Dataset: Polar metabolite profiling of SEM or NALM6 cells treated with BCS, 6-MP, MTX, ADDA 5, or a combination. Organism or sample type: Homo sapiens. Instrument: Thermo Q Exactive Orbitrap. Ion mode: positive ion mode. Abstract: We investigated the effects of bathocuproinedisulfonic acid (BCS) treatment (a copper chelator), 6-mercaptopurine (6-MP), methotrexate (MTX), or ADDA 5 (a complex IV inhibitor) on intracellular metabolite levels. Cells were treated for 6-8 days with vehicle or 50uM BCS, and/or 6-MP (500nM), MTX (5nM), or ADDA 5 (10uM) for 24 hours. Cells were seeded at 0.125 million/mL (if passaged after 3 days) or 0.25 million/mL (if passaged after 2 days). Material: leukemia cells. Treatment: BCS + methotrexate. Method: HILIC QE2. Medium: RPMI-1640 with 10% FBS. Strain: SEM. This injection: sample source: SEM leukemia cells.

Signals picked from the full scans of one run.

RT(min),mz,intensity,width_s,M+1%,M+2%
8.88,319.063,8.4e5,23,-,-
8.88,666.132,3.3e5,12,-,-
8.88,414.060,2.4e5,9,-,-
8.88,284.076,2.3e5,15,-,-
8.88,253.118,2.0e5,21,-,-
8.88,285.094,1.5e5,19,-,-
8.90,129.066,8.4e5,16,-,-
8.90,405.209,3.6e5,12,-,-
8.90,189.196,2.6e5,25,-,-
8.90,297.057,1.8e5,7,-,-
8.90,128.143,1.8e5,22,-,-
8.90,371.108,1.3e5,12,-,-
8.90,388.087,1.3e5,21,-,-
8.93,408.113,1.0e6,26,-,-
8.93,309.129,3.6e5,12,-,-
8.93,232.101,3.1e5,21,-,-
8.93,357.092,2.0e5,19,-,-
8.93,282.082,1.8e5,19,-,-
8.93,426.112,1.5e5,9,-,-
8.93,350.108,1.5e5,23,-,-
8.93,406.117,1.3e5,12,-,-
8.95,207.098,8.7e5,16,-,-
8.95,322.113,3.0e5,16,-,-
8.95,428.093,2.6e5,18,-,-
8.95,248.096,2.4e5,13,-,-
8.95,273.119,1.8e5,16,-,-
8.95,315.069,1.8e5,10,-,-
8.95,380.118,1.6e5,16,-,-
8.95,227.055,1.5e5,15,-,-
8.95,332.061,1.3e5,12,-,-
8.95,350.119,1.3e5,10,-,-
8.95,285.106,1.2e5,9,-,-
8.95,89.060,1.1e5,28,-,-
8.97,223.093,8.1e5,13,-,-
8.97,293.086,7.9e5,32,-,-
8.97,429.125,5.8e5,18,-,-
8.97,380.082,5.1e5,15,-,-
8.97,119.045,4.6e5,13,-,-
8.97,407.129,3.0e5,63,-,-
8.97,353.119,2.6e5,22,-,-
